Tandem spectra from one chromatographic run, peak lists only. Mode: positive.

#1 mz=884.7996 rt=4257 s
867.913=100
627.562=50
184.083=41
539.658=34
626.651=29
600.583=29
866.857=29
601.601=28
628.719=20
538.628=16
602.679=16
537.710=11
824.651=11
625.552=10
598.579=9
535.670=9
610.730=8
599.610=7
618.623=7
865.806=7
770.864=7
826.860=6
540.566=6
613.692=6
563.806=6
185.180=6
825.672=5
660.761=5
876.304=4
616.616=4
629.712=4
479.485=4

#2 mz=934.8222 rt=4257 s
311.294=100
283.262=51
184.073=41
652.534=17
630.554=12
651.528=7
624.502=5
626.510=5
185.077=4

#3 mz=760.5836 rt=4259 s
184.018=100
742.727=5
547.425=5

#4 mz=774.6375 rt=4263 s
756.820=100
184.037=47
738.830=34
688.993=25
753.943=24
757.543=23
716.999=23
744.473=21
690.809=20
746.350=19
669.912=18
765.802=18
741.936=17
518.597=14
448.946=14
726.800=11
462.286=11
708.905=9
633.640=9
353.209=8
666.502=8
593.635=8
686.767=7
523.379=7
758.760=7
433.455=6
446.009=6
251.123=5

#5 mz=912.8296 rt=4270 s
895.860=100
895.100=15
852.758=14
564.598=13
565.583=11
613.628=8
563.610=7
612.625=6
894.007=5

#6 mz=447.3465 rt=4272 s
289.097=100
141.072=62
307.225=29
99.024=11
85.114=9
149.082=6
429.340=5

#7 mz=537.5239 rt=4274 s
519.926=100
281.239=94
504.183=33
282.230=26
521.110=24
225.238=22
263.251=21
297.248=14
155.159=14
141.124=12
127.097=12
299.303=11
505.174=10
169.208=10
479.185=8
239.191=7
477.272=6
309.289=6
123.136=6
257.149=5
253.307=5
283.036=5
165.165=5

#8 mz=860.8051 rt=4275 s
842.414=100
607.316=64
478.333=43
604.075=42
354.960=28
800.541=28
184.065=27
552.393=25
622.711=25
824.502=23
739.702=22
608.381=21
577.537=19
848.665=19
826.163=18
688.294=17
309.180=15
843.570=14
430.468=14
461.244=13
828.977=13
720.039=11
743.334=11
839.916=10
511.618=9
775.568=8
609.196=8
297.018=6
616.710=5

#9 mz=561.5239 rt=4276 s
307.375=100
289.266=53
135.096=30
543.520=25
177.137=16
205.220=15
149.144=15
295.352=12
121.046=12
237.199=12
544.295=11
163.148=10
525.649=9
165.173=9
219.216=8
137.086=8
151.192=7
279.294=6
123.154=6
559.499=6
207.225=6
551.207=5
261.291=4
195.087=4

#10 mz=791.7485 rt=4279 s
184.073=100
185.076=12
229.214=11
691.051=7
557.821=6
145.062=6
431.384=6
362.748=6
191.211=6
245.229=6
566.242=6
333.709=6
555.895=6
125.865=5
580.532=5
205.944=5
97.090=5
112.928=5
284.994=5

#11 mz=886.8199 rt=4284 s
603.639=100
184.029=64
869.116=59
601.581=55
604.655=54
602.560=51
628.680=40
869.990=40
631.821=39
830.821=36
630.852=34
607.548=34
867.013=32
856.703=31
575.655=29
629.692=28
530.651=26
506.453=24
547.612=24
657.709=24
769.042=24
648.727=23
826.718=23
736.791=20
264.133=19
871.221=18
672.873=18
528.699=17
580.695=17
555.544=16
635.528=16
825.961=15
609.874=15
576.682=14
823.235=14
744.046=14

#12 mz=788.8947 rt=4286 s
788.894=100
184.073=13
536.613=1
125.000=1

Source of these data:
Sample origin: Homo sapiens
Mass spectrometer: LTQ Orbitrap Velos
Preparation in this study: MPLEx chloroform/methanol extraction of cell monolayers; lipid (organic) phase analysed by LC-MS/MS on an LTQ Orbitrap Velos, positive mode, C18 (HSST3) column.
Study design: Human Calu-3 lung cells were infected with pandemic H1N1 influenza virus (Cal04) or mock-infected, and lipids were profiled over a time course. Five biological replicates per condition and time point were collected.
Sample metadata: treatment: mock infection; extract: MPLEx chloroform/methanol, organic phase (lipids); method: lipidomics LC-MS/MS, positive mode, C18 column, LTQ Orbitrap Velos; time: 0 h; strain: Calu-3; material: cultured lung cells, lipid extract
Project: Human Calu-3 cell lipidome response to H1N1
